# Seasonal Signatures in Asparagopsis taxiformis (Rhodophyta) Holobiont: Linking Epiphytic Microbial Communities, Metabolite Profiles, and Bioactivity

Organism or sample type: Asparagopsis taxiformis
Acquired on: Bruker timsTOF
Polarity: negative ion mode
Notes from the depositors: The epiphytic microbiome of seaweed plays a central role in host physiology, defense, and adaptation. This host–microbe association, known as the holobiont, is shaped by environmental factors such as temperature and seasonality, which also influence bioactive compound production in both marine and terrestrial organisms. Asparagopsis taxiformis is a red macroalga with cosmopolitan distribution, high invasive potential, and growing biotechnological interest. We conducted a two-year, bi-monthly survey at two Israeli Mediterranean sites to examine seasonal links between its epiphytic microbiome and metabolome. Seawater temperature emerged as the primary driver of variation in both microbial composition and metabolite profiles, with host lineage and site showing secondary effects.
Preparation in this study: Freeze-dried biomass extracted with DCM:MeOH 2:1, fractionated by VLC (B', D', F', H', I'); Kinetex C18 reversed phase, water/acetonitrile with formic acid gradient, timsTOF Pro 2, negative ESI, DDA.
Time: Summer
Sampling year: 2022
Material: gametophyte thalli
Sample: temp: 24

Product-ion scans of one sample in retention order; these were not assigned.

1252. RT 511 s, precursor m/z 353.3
Big peaks, 25-100%: 353.3 | Mid-size peaks, 5-25%: 335.3

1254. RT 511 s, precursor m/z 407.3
Big peaks, 25-100%: 407.3; 390.3; 389.3

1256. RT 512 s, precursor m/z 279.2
Big peaks, 25-100%: 279.2 | Small peaks, 0-5%: 272.9

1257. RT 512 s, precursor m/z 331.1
Big peaks, 25-100%: 331.1; 329.3; 126.9 | Mid-size peaks, 5-25%: 331.3; 314.3

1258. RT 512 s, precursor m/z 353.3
Big peaks, 25-100%: 353.3 | Mid-size peaks, 5-25%: 336.3; 335.3

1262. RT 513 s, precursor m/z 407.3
Big peaks, 25-100%: 407.3; 390.3; 389.3 | Mid-size peaks, 5-25%: 153.0

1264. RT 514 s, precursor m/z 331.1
Big peaks, 25-100%: 331.1; 329.3; 126.9 | Mid-size peaks, 5-25%: 331.3; 331.3; 314.3; 311.3

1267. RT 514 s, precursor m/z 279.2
Big peaks, 25-100%: 279.2

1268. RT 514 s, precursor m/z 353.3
Big peaks, 25-100%: 353.3 | Mid-size peaks, 5-25%: 335.3

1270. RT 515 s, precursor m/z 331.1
Big peaks, 25-100%: 331.1; 329.3; 126.9 | Mid-size peaks, 5-25%: 331.3

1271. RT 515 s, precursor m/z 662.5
Big peaks, 25-100%: 502.7; 500.7; 422.7; 420.8; 126.9 | Mid-size peaks, 5-25%: 584.6; 581.6; 501.7; 498.7; 424.8; 424.7; 421.7; 419.7; 418.8

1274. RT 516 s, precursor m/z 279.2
Big peaks, 25-100%: 279.2

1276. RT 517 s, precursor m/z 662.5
Big peaks, 25-100%: 502.7; 500.7; 498.7; 422.8; 420.8; 126.9 | Mid-size peaks, 5-25%: 585.6; 583.6; 581.6; 580.6; 501.7; 421.7; 419.7; 418.8

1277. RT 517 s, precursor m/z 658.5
Big peaks, 25-100%: 581.6; 579.6; 500.7; 498.7; 498.6; 496.7; 420.8; 419.8; 418.8; 417.8; 126.9 | Mid-size peaks, 5-25%: 580.6; 421.7; 126.9

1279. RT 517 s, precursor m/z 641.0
Big peaks, 25-100%: 126.9

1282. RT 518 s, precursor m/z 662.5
Big peaks, 25-100%: 583.6; 581.6; 502.7; 500.7; 498.7; 422.8; 420.8; 126.9 | Mid-size peaks, 5-25%: 582.6; 579.6; 501.7; 423.7; 421.7; 419.7

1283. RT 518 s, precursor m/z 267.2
Big peaks, 25-100%: 267.2

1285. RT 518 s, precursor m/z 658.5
Big peaks, 25-100%: 581.6; 500.7; 498.7; 496.7; 420.8; 419.7; 418.8; 417.8; 126.9 | Mid-size peaks, 5-25%: 579.6; 422.7; 421.7

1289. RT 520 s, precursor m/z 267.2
Big peaks, 25-100%: 267.2

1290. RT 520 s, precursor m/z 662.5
Big peaks, 25-100%: 500.7; 498.7; 422.8; 421.7; 420.8; 126.9 | Mid-size peaks, 5-25%: 583.6; 581.6; 580.6; 502.7; 501.7; 424.7; 419.7; 418.8

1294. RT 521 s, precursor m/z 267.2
Big peaks, 25-100%: 267.2 | Mid-size peaks, 5-25%: 136.8

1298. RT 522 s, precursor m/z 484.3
Big peaks, 25-100%: 313.3; 312.3 | Mid-size peaks, 5-25%: 265.2; 125.0

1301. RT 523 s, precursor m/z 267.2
Big peaks, 25-100%: 267.2

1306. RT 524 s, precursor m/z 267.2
Big peaks, 25-100%: 267.2

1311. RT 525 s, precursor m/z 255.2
Big peaks, 25-100%: 255.2 | Mid-size peaks, 5-25%: 179.3

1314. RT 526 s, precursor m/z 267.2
Big peaks, 25-100%: 267.2 | Small peaks, 0-5%: 206.2

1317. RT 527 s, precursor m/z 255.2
Big peaks, 25-100%: 255.2

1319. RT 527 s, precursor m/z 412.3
Big peaks, 25-100%: 226.2

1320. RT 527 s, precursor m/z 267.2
Big peaks, 25-100%: 267.2

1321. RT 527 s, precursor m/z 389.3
Big peaks, 25-100%: 329.3

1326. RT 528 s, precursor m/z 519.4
Big peaks, 25-100%: 205.1

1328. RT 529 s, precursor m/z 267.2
Big peaks, 25-100%: 267.2

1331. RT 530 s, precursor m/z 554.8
Big peaks, 25-100%: 493.3; 126.9

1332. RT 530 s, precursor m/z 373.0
Big peaks, 25-100%: 373.1; 279.2

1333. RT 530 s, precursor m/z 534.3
Big peaks, 25-100%: 474.4; 473.4; 312.3; 126.9 | Mid-size peaks, 5-25%: 534.3; 399.3; 312.3; 288.7

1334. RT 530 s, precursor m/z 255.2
Big peaks, 25-100%: 255.2 | Small peaks, 0-5%: 255.2

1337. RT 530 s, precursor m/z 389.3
Big peaks, 25-100%: 329.3

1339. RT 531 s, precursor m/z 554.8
Big peaks, 25-100%: 385.3; 240.0; 126.9

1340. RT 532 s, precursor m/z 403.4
Big peaks, 25-100%: 403.3

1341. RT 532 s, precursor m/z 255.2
Big peaks, 25-100%: 255.2 | Small peaks, 0-5%: 255.3; 254.2

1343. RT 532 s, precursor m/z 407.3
Big peaks, 25-100%: 389.3 | Mid-size peaks, 5-25%: 407.3; 390.3

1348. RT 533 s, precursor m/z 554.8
Big peaks, 25-100%: 535.3; 126.9

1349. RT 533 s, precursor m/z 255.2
Big peaks, 25-100%: 255.2 | Small peaks, 0-5%: 237.2

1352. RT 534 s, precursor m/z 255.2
Big peaks, 25-100%: 255.2 | Small peaks, 0-5%: 237.2

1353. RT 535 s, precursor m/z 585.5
Big peaks, 25-100%: 255.2 | Mid-size peaks, 5-25%: 256.2

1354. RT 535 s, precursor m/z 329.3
Big peaks, 25-100%: 329.3 | Mid-size peaks, 5-25%: 313.3; 311.3 | Small peaks, 0-5%: 329.3; 309.9; 269.2; 188.0

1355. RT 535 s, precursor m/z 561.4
Big peaks, 25-100%: 255.2 | Mid-size peaks, 5-25%: 305.2; 256.2 | Small peaks, 0-5%: 126.9

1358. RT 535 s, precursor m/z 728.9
Big peaks, 25-100%: 255.2; 126.9 | Mid-size peaks, 5-25%: 256.2

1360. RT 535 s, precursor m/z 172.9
Big peaks, 25-100%: 136.9

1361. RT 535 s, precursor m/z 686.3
Big peaks, 25-100%: 255.2; 126.9 | Mid-size peaks, 5-25%: 642.6; 641.6; 641.6; 407.3; 313.3

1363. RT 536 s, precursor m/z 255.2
Big peaks, 25-100%: 255.2 | Small peaks, 0-5%: 255.3; 237.2

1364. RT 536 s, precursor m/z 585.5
Big peaks, 25-100%: 255.2 | Mid-size peaks, 5-25%: 256.2

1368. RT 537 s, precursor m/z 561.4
Big peaks, 25-100%: 255.2 | Mid-size peaks, 5-25%: 256.2 | Small peaks, 0-5%: 126.9

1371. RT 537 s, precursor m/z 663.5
Big peaks, 25-100%: 407.3; 255.2; 126.9 | Mid-size peaks, 5-25%: 618.5; 617.5; 601.5; 502.7; 500.7; 485.2; 409.3; 408.3; 256.2

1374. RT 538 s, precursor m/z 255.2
Big peaks, 25-100%: 255.2 | Small peaks, 0-5%: 255.3; 237.2

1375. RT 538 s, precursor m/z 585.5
Big peaks, 25-100%: 255.2 | Mid-size peaks, 5-25%: 256.2

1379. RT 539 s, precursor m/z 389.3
Big peaks, 25-100%: 329.3; 133.1

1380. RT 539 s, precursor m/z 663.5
Big peaks, 25-100%: 408.3; 407.3; 255.2; 126.9 | Mid-size peaks, 5-25%: 618.5; 617.5; 601.5; 531.4; 500.6; 409.3; 409.2; 256.2; 249.2

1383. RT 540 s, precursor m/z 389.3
Big peaks, 25-100%: 255.2

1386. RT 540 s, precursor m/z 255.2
Big peaks, 25-100%: 255.2 | Small peaks, 0-5%: 237.2

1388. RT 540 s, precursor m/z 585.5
Big peaks, 25-100%: 255.2 | Mid-size peaks, 5-25%: 256.2

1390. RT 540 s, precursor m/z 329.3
Big peaks, 25-100%: 329.3 | Mid-size peaks, 5-25%: 313.3; 311.3

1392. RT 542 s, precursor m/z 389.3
Big peaks, 25-100%: 389.3

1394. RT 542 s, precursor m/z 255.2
Big peaks, 25-100%: 255.2 | Mid-size peaks, 5-25%: 256.2 | Small peaks, 0-5%: 257.2

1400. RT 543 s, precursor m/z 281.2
Big peaks, 25-100%: 281.2

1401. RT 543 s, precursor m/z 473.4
Big peaks, 25-100%: 473.4

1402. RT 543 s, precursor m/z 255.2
Big peaks, 25-100%: 255.2 | Mid-size peaks, 5-25%: 256.2 | Small peaks, 0-5%: 257.2

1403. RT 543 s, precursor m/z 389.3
Big peaks, 25-100%: 329.3

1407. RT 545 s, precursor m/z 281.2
Big peaks, 25-100%: 281.2

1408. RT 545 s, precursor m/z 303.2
Big peaks, 25-100%: 303.2; 256.2 | Mid-size peaks, 5-25%: 257.2; 255.2; 186.8

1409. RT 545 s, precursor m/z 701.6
Big peaks, 25-100%: 642.6; 641.6; 312.3; 126.9 | Mid-size peaks, 5-25%: 643.6; 476.3; 313.3; 281.2

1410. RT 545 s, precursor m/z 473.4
Big peaks, 25-100%: 473.4 | Mid-size peaks, 5-25%: 473.4; 408.2; 387.3

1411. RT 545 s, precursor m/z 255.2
Big peaks, 25-100%: 255.2 | Mid-size peaks, 5-25%: 256.2 | Small peaks, 0-5%: 257.2

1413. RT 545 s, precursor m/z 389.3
Big peaks, 25-100%: 389.3; 330.3

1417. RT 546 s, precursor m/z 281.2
Big peaks, 25-100%: 281.2 | Small peaks, 0-5%: 281.2

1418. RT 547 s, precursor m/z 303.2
Big peaks, 25-100%: 303.2 | Mid-size peaks, 5-25%: 289.2; 257.2; 256.2; 255.2

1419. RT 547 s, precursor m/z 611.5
Big peaks, 25-100%: 281.2 | Mid-size peaks, 5-25%: 282.3

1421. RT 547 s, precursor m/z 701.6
Big peaks, 25-100%: 655.4; 642.6; 641.6; 126.9 | Mid-size peaks, 5-25%: 657.4; 643.6; 517.3; 476.3; 456.3; 314.3; 312.3; 282.3; 281.2

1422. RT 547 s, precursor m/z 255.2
Big peaks, 25-100%: 255.2 | Small peaks, 0-5%: 255.1; 237.8

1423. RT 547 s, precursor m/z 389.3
Big peaks, 25-100%: 171.1

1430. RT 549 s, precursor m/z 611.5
Big peaks, 25-100%: 281.2 | Mid-size peaks, 5-25%: 282.3

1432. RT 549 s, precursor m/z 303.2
Big peaks, 25-100%: 303.2; 256.2 | Mid-size peaks, 5-25%: 289.2; 255.2

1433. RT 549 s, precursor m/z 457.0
Big peaks, 25-100%: 457.0; 409.3; 126.9 | Mid-size peaks, 5-25%: 281.2

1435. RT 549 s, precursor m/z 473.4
Big peaks, 25-100%: 473.4 | Mid-size peaks, 5-25%: 473.3; 457.4

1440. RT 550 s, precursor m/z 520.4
Big peaks, 25-100%: 474.4; 473.4; 461.4; 460.4; 281.2 | Mid-size peaks, 5-25%: 460.4; 291.1

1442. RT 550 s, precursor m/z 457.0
Big peaks, 25-100%: 457.0; 126.9

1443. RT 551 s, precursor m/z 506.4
Big peaks, 25-100%: 126.9

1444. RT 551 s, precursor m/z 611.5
Big peaks, 25-100%: 281.2 | Mid-size peaks, 5-25%: 282.3

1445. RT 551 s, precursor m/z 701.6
Big peaks, 25-100%: 655.4; 642.6; 641.6 | Mid-size peaks, 5-25%: 656.4; 643.6; 643.6; 312.3; 281.2; 126.9

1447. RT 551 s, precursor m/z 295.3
Big peaks, 25-100%: 295.3 | Mid-size peaks, 5-25%: 295.3; 238.9

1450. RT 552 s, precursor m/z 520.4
Big peaks, 25-100%: 474.4; 473.4; 462.4; 460.4; 126.9
